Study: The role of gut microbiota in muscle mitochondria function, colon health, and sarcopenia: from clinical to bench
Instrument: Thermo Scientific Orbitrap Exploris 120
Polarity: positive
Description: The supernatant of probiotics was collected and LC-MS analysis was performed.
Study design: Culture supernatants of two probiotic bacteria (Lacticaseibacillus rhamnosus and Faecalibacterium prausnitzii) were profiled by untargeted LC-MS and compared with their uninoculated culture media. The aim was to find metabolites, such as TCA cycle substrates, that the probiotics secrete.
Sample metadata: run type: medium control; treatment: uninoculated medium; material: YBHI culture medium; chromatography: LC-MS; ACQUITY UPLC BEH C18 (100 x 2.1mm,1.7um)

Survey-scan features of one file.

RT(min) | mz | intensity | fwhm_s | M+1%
1.74 | 211.1 | 4.2e5 | 7 | -
1.74 | 395.2 | 4.1e5 | 5 | -
1.74 | 531.2 | 4.0e5 | 5 | -
1.74 | 220.1 | 3.4e5 | 15 | -
1.75 | 352.2 | 2.4e6 | 4 | -
1.75 | 471.3 | 1.0e6 | 5 | -
1.75 | 491.2 | 8.4e5 | 5 | -
1.75 | 457.3 | 7.3e5 | 5 | -
1.75 | 145.1 | 2.7e5 | 5 | -
1.76 | 271.2 | 3.5e6 | 4 | -
1.76 | 763.4 | 3.0e6 | 5 | 47
1.76 | 600.3 | 2.8e6 | 3 | 29
1.76 | 382.2 | 2.5e6 | 5 | -
1.76 | 345.1 | 2.4e6 | 3 | 33
1.76 | 439.3 | 2.0e6 | 7 | -
1.76 | 313.1 | 1.9e6 | 3 | -
1.76 | 687.5 | 1.9e6 | 5 | -
1.76 | 571.2 | 1.5e6 | 3 | 30
1.76 | 563.2 | 1.5e6 | 3 | -
1.76 | 173.1 | 1.5e6 | 4 | -
1.76 | 201.1 | 1.3e6 | 4 | -
1.76 | 596.3 | 1.3e6 | 3 | -
1.76 | 618.3 | 1.2e6 | 3 | 28
1.76 | 417.2 | 1.2e6 | 3 | -
1.76 | 618.4 | 9.5e5 | 3 | 36
1.76 | 640.4 | 9.0e5 | 2 | -
1.76 | 673.4 | 8.9e5 | 3 | -
1.76 | 636.4 | 5.2e5 | 3 | -
1.76 | 442.2 | 5.2e5 | 4 | -
1.76 | 526.3 | 3.0e5 | 5 | -
1.77 | 187.1 | 1.5e6 | 4 | -
1.77 | 164.1 | 1.3e6 | 5 | -
1.77 | 727.4 | 1.0e6 | 3 | -
1.77 | 400.2 | 9.9e5 | 4 | -
1.77 | 548.2 | 6.9e5 | 3 | -
1.77 | 126.1 | 4.7e5 | 9 | -
1.77 | 657.4 | 4.5e5 | 3 | -
1.78 | 384.2 | 2.2e6 | 5 | -
1.78 | 213.2 | 2.2e6 | 5 | -
1.78 | 551.3 | 2.0e6 | 4 | 29
1.78 | 709.5 | 1.5e6 | 3 | 48
1.78 | 705.5 | 1.0e6 | 4 | -
1.78 | 182.1 | 7.1e5 | 7 | -
1.78 | 183.1 | 6.7e5 | 5 | -
1.78 | 608.4 | 6.6e5 | 5 | 48
1.78 | 461.3 | 5.0e5 | 9 | -
1.78 | 605.2 | 4.6e5 | 3 | -
1.78 | 169.1 | 2.8e5 | 4 | -
1.79 | 556.3 | 2.1e6 | 5 | 34
1.79 | 588.4 | 2.0e6 | 5 | 26
1.79 | 86.1 | 1.8e6 | 4 | -
1.79 | 142.0 | 1.7e6 | 3 | -
1.79 | 421.2 | 1.1e6 | 9 | -
1.79 | 190.0 | 1.0e6 | 3 | -
1.79 | 151.1 | 5.8e5 | 7 | -
1.79 | 872.5 | 5.5e5 | 3 | -
1.79 | 149.1 | 3.9e5 | 4 | -
1.79 | 239.2 | 3.4e5 | 8 | -
1.79 | 697.5 | 3.2e5 | 4 | -
1.79 | 176.1 | 3.2e5 | 5 | -
1.79 | 626.3 | 3.2e5 | 5 | -
1.79 | 607.4 | 2.9e5 | 5 | -
1.80 | 773.4 | 2.9e6 | 3 | 59
1.80 | 291.2 | 1.1e6 | 4 | -
1.80 | 227.1 | 7.0e5 | 9 | -
1.80 | 602.4 | 3.7e5 | 4 | -
1.80 | 842.4 | 2.9e5 | 3 | -
1.82 | 261.1 | 1.4e6 | 5 | -
1.82 | 440.2 | 1.2e6 | 5 | -
1.82 | 207.1 | 6.8e5 | 7 | -
1.82 | 326.2 | 5.8e5 | 4 | -
1.82 | 725.4 | 2.5e5 | 3 | -
1.83 | 424.2 | 3.8e6 | 4 | 25
1.83 | 668.4 | 2.8e6 | 3 | 55
1.83 | 688.3 | 2.1e6 | 3 | 41
1.83 | 446.2 | 1.1e6 | 3 | -
1.83 | 312.1 | 1.0e6 | 4 | -
1.83 | 793.4 | 9.8e5 | 4 | 47
1.83 | 372.2 | 9.3e5 | 6 | -
1.83 | 594.4 | 8.7e5 | 5 | -
1.83 | 469.3 | 6.7e5 | 15 | -
1.83 | 554.3 | 6.6e5 | 4 | -
1.83 | 795.4 | 3.9e5 | 3 | -
1.83 | 614.4 | 3.4e5 | 5 | -
1.83 | 685.4 | 3.1e5 | 3 | -
1.83 | 666.4 | 3.0e5 | 3 | -
1.84 | 443.3 | 2.9e6 | 7 | -
1.84 | 72.1 | 1.8e6 | 4 | -
1.84 | 509.3 | 1.5e6 | 3 | -
1.84 | 270.1 | 1.4e6 | 2 | -
1.84 | 686.3 | 1.4e6 | 3 | -
1.84 | 287.1 | 1.2e6 | 3 | -
1.84 | 285.1 | 1.2e6 | 5 | 22
1.84 | 538.3 | 9.5e5 | 3 | -
1.84 | 574.4 | 9.4e5 | 9 | 36
1.84 | 449.3 | 9.1e5 | 8 | 32
1.84 | 606.4 | 8.0e5 | 5 | -
1.84 | 214.1 | 7.2e5 | 7 | -
1.84 | 529.3 | 5.3e5 | 5 | -
1.84 | 465.3 | 4.8e5 | 5 | -
1.84 | 307.1 | 4.6e5 | 11 | -
1.84 | 532.3 | 4.5e5 | 6 | -
1.84 | 584.3 | 3.5e5 | 7 | -
1.84 | 413.2 | 3.5e5 | 9 | -
1.84 | 392.2 | 3.2e5 | 8 | -
1.84 | 158.1 | 3.1e5 | 7 | -
1.85 | 86.1 | 3.3e6 | 4 | 12
1.85 | 195.1 | 2.7e6 | 5 | 11
1.85 | 507.3 | 1.7e6 | 3 | -
1.85 | 150.1 | 8.7e5 | 4 | -
1.85 | 525.3 | 5.3e5 | 5 | -
1.85 | 374.2 | 5.1e5 | 9 | -
1.86 | 155.2 | 3.7e5 | 3 | -
1.87 | 634.4 | 2.5e6 | 3 | 39
1.87 | 97.1 | 2.2e6 | 5 | -
1.87 | 219.1 | 1.9e6 | 7 | -
1.87 | 455.3 | 1.7e6 | 6 | 23
1.87 | 340.2 | 1.5e6 | 4 | -
1.87 | 323.1 | 1.2e6 | 5 | -
1.87 | 523.3 | 1.1e6 | 7 | -
1.87 | 690.3 | 1.1e6 | 3 | -
1.87 | 205.1 | 1.0e6 | 5 | -
1.87 | 654.3 | 8.7e5 | 3 | -
1.87 | 290.1 | 7.8e5 | 7 | -
1.87 | 120.1 | 6.8e5 | 16 | -
1.87 | 407.2 | 3.6e5 | 7 | -
1.88 | 475.3 | 3.4e6 | 5 | 33
1.88 | 652.3 | 2.5e6 | 3 | 43
1.88 | 273.1 | 2.2e6 | 5 | -
1.88 | 412.2 | 1.8e6 | 4 | -
1.88 | 428.2 | 1.5e6 | 4 | -
1.88 | 592.4 | 9.5e5 | 7 | -
1.88 | 707.4 | 9.2e5 | 3 | 66
1.88 | 289.1 | 9.1e5 | 5 | -
1.88 | 100.1 | 8.4e5 | 3 | -
1.88 | 144.1 | 7.2e5 | 3 | -
1.88 | 647.4 | 6.7e5 | 3 | -
1.88 | 630.4 | 4.1e5 | 3 | -
1.88 | 481.3 | 3.7e5 | 10 | -
1.88 | 583.4 | 3.5e5 | 3 | -
1.88 | 514.4 | 2.3e5 | 5 | -
1.89 | 215.1 | 2.0e6 | 7 | -
1.89 | 540.4 | 7.4e5 | 3 | -
1.89 | 719.4 | 7.4e5 | 3 | 33
1.89 | 403.2 | 7.0e5 | 5 | -
1.89 | 765.4 | 6.4e5 | 4 | -
1.89 | 355.2 | 5.4e5 | 3 | -
1.89 | 85.1 | 3.0e5 | 5 | -
1.89 | 662.4 | 2.3e5 | 4 | -
1.90 | 229.1 | 2.2e6 | 4 | -
1.90 | 228.1 | 9.3e5 | 5 | -
1.90 | 479.3 | 8.8e5 | 14 | -
1.90 | 497.3 | 7.5e5 | 7 | -
1.90 | 444.3 | 7.4e5 | 10 | -
1.90 | 576.3 | 6.5e5 | 4 | -
1.90 | 741.4 | 5.6e5 | 3 | -
1.90 | 431.2 | 5.5e5 | 3 | -
1.90 | 495.3 | 5.3e5 | 9 | -
1.90 | 272.1 | 4.1e5 | 5 | -
1.90 | 255.1 | 3.0e5 | 3 | -
1.90 | 487.3 | 2.5e5 | 3 | -
1.90 | 755.4 | 2.2e5 | 5 | -
1.91 | 352.2 | 3.0e6 | 5 | 17
1.91 | 408.2 | 2.9e6 | 10 | 22
1.91 | 429.3 | 1.7e6 | 7 | -
1.91 | 705.5 | 1.6e6 | 5 | 44
1.91 | 681.4 | 1.4e6 | 4 | 40
1.91 | 659.5 | 1.3e6 | 4 | 43
1.91 | 326.2 | 1.1e6 | 3 | -
1.91 | 368.2 | 1.1e6 | 5 | 17
1.91 | 217.1 | 6.8e5 | 7 | -
1.91 | 241.1 | 4.3e5 | 5 | -
1.91 | 168.1 | 3.0e5 | 4 | -
1.91 | 194.1 | 2.9e5 | 5 | -
1.91 | 709.4 | 2.5e5 | 4 | -
1.93 | 643.4 | 1.3e6 | 4 | 39
1.93 | 298.1 | 1.2e6 | 6 | -
1.93 | 370.2 | 9.5e5 | 5 | -
1.93 | 665.4 | 9.4e5 | 5 | 36
1.93 | 184.1 | 8.1e5 | 7 | -
1.93 | 258.1 | 4.6e5 | 3 | -
1.93 | 156.1 | 4.3e5 | 4 | -
1.93 | 725.4 | 3.2e5 | 4 | 45
1.93 | 541.4 | 3.1e5 | 4 | 49
1.94 | 348.2 | 3.1e6 | 5 | 18
1.94 | 473.3 | 2.9e6 | 7 | -
1.94 | 689.4 | 1.5e6 | 5 | 38
1.94 | 517.3 | 1.0e6 | 5 | 45
1.94 | 470.3 | 1.0e6 | 3 | -
1.94 | 242.1 | 9.8e5 | 3 | -
1.94 | 642.3 | 8.1e5 | 3 | -
1.94 | 671.4 | 7.9e5 | 12 | -
1.94 | 667.4 | 7.7e5 | 3 | -
1.94 | 645.5 | 6.5e5 | 6 | -
1.94 | 627.4 | 6.3e5 | 3 | -
1.94 | 277.1 | 5.5e5 | 5 | -
1.94 | 503.3 | 4.8e5 | 5 | -
1.94 | 649.4 | 4.8e5 | 4 | -
1.94 | 152.1 | 4.5e5 | 3 | -
1.94 | 402.2 | 4.5e5 | 5 | -
